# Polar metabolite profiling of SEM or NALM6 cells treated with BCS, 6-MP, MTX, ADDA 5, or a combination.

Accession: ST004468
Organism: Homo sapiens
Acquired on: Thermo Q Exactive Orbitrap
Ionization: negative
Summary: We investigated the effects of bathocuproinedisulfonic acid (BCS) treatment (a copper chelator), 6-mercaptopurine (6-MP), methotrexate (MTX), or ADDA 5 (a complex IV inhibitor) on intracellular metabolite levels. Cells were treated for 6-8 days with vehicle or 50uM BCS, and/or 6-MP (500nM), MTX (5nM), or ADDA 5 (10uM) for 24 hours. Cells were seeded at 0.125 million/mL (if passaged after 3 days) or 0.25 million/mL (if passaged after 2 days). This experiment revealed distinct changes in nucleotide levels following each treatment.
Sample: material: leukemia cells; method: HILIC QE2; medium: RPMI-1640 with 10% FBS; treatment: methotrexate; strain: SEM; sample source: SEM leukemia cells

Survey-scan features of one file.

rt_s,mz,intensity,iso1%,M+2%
221,338.958,1.7e7,11,13
221,366.979,3.8e6,-,-
222,129.021,2.2e7,5,-
222,178.993,1.3e7,-,-
222,186.958,6.3e6,-,-
224,123.058,5.5e6,9,-
226,106.042,8.2e6,-,-
229,154.964,3.7e7,-,-
229,126.970,1.9e7,-,-
229,124.995,6.3e6,-,-
229,142.964,4.5e6,-,-
229,156.960,4.3e6,-,-
229,123.010,3.3e6,-,-
231,110.992,2.8e7,-,-
232,184.962,6.6e7,6,-
232,153.068,8.3e6,8,-
232,228.951,8.2e6,-,-
233,426.937,1.9e8,17,12
234,153.994,5.4e6,-,-
235,126.970,1.3e7,-,-
237,338.958,1.8e7,16,-
237,381.970,5.2e6,-,-
237,429.936,3.9e6,-,-
239,258.978,4.1e6,-,-
239,257.874,3.2e6,-,-
241,426.938,2.1e8,16,12
241,292.965,1.8e7,14,13
241,338.958,1.7e7,14,14
241,458.910,1.4e7,17,-
241,365.975,1.0e7,-,-
241,394.945,6.3e6,-,-
241,381.970,4.3e6,-,-
241,395.175,3.0e6,-,-
245,122.992,3.8e7,-,-
245,338.958,1.1e7,-,-
245,822.913,5.1e6,-,-
245,87.885,4.6e6,-,-
245,167.006,3.4e6,-,-
247,123.058,7.8e6,-,-
247,153.993,4.7e6,-,-
248,124.000,5.9e6,-,-
248,257.869,4.8e6,15,-
248,258.088,4.3e6,-,-
248,277.990,3.4e6,-,-
249,289.954,3.6e6,-,-
250,229.959,4.8e6,-,-
250,257.873,4.6e6,15,-
251,153.994,6.5e6,-,-
251,106.997,4.1e6,-,-
254,258.091,5.8e6,15,-
254,110.992,5.8e7,-,-
261,153.994,7.1e6,-,-
261,258.093,6.0e6,13,-
263,122.992,4.8e7,-,-
263,107.992,1.0e7,-,-
263,135.058,8.9e6,-,-
263,258.088,6.0e6,-,-
263,94.996,4.3e6,-,-
264,257.873,6.3e6,-,-
264,258.008,3.0e6,-,-
265,475.002,4.7e6,-,-
265,406.017,3.6e6,-,-
265,257.959,3.5e6,-,-
265,450.008,3.2e6,-,-
267,106.042,1.5e7,-,-
267,124.995,1.2e7,-,-
267,138.003,8.1e6,-,-
267,257.869,5.0e6,-,-
267,458.909,3.8e6,-,-
267,395.174,3.0e6,-,-
267,234.985,3.0e6,-,-
268,124.000,8.8e6,-,-
268,258.091,7.8e6,15,13
268,181.993,7.5e6,-,-
268,112.988,4.2e6,-,-
270,350.975,6.4e7,-,-
270,153.994,7.5e6,-,-
271,338.958,5.7e6,-,-
271,226.009,4.5e6,17,-
271,164.990,3.9e6,-,-
272,258.978,1.3e7,-,-
273,110.992,9.4e7,-,-
273,154.986,8.6e6,-,-
273,262.988,4.2e6,-,-
273,258.087,3.7e6,-,-
273,201.022,3.6e6,-,-
273,257.955,3.5e6,-,-
274,257.872,9.0e6,-,-
274,382.966,5.7e6,-,-
274,394.758,3.6e6,-,-
274,278.983,3.2e6,-,-
274,259.984,3.0e8,8,-
274,274.980,9.1e6,-,-
274,196.980,8.9e6,-,-
274,87.885,6.4e6,-,-
274,226.009,5.8e6,-,-
274,352.971,5.2e6,-,-
274,106.997,4.8e6,-,-
274,174.985,4.8e6,-,-
274,307.004,3.7e6,-,-
274,232.986,3.5e6,-,-
274,277.990,3.5e6,-,-
274,183.972,3.4e6,-,-
274,215.988,3.2e6,-,-
274,364.991,3.0e6,-,-
276,791.944,5.6e7,-,-
276,793.940,1.1e7,23,-
276,822.912,3.0e6,-,-
278,259.979,4.7e8,-,-
278,229.987,3.1e8,11,-
278,140.983,2.1e7,-,-
278,228.013,1.4e7,-,-
278,258.088,5.8e6,-,-
278,258.969,3.1e6,-,-
281,396.960,1.8e8,-,-
281,394.945,1.1e7,-,-
281,306.971,3.2e6,-,-
281,153.994,6.7e6,-,-
282,394.939,1.3e7,18,-
282,351.979,1.0e7,-,-
282,394.931,3.9e6,-,-
284,257.976,2.8e7,-,-
286,153.998,4.3e8,6,4
286,790.941,1.8e8,-,-
286,792.939,4.2e7,34,-
286,258.978,1.5e7,-,-
286,301.011,5.8e6,-,-
286,106.042,5.0e6,-,-
286,307.004,4.9e6,-,-
286,213.983,4.7e6,-,-
286,395.178,3.4e6,-,-
286,184.024,3.2e6,-,-
287,304.978,6.9e6,-,-
287,122.992,6.6e7,-,-
287,198.003,4.6e6,-,-
289,153.994,7.7e6,-,-
290,394.987,7.1e6,-,-
293,350.975,8.1e7,-,-
293,153.994,6.2e6,-,-
294,201.002,5.0e6,-,-
294,188.985,3.6e6,-,-
294,234.970,3.3e6,-,-
296,87.885,9.0e6,-,-
297,212.018,3.4e6,-,-
298,306.967,4.7e6,-,-
299,259.984,3.4e8,-,-
299,257.967,2.5e7,-,-
299,242.982,2.2e7,10,-
299,308.990,1.0e7,10,-
299,258.091,1.0e7,13,13
299,394.987,9.2e6,-,-
299,352.971,6.0e6,-,-
299,153.994,5.5e6,-,-
299,277.975,5.3e6,-,-
299,395.172,5.0e6,-,-
299,202.988,4.3e6,-,-
299,262.988,4.2e6,-,-
299,260.968,3.4e6,-,-
299,232.986,3.0e6,-,-
300,394.931,4.5e6,-,-
300,106.997,4.7e6,-,-
302,153.993,8.7e6,-,-
303,307.989,1.1e8,-,-
303,260.980,3.5e7,-,-
303,140.983,2.0e7,-,-
303,257.970,1.8e7,-,-
303,257.872,1.0e7,-,-
303,257.963,8.3e6,-,-
303,307.003,4.7e6,-,-
303,257.959,4.4e6,-,-
303,259.971,3.6e6,-,-
303,258.008,3.4e6,-,-
303,306.962,3.0e6,-,-
305,258.984,4.5e8,-,-
305,110.992,7.9e7,-,-
305,273.976,6.5e7,-,-
305,275.979,5.3e7,-,-
305,232.974,3.3e7,-,-
305,231.983,2.9e7,-,-
305,233.982,2.4e7,-,-
305,245.982,1.8e7,-,-
305,217.987,1.2e7,-,-
305,168.985,1.1e7,-,-
305,87.885,1.0e7,-,-
305,204.979,9.1e6,-,-
305,189.993,5.9e6,-,-
305,794.938,4.9e6,-,-
306,396.960,2.0e8,-,-
306,641.945,5.1e6,-,-
306,394.757,5.0e6,-,-
306,277.944,4.8e6,-,-
306,364.992,4.4e6,-,-
306,625.951,4.3e6,-,-
306,153.994,7.5e6,-,-
306,106.997,4.8e6,-,-
307,193.009,8.3e6,-,-
307,94.996,5.0e6,-,-
309,307.000,4.2e6,-,-
309,154.997,3.1e6,-,-
309,243.990,3.0e6,-,-
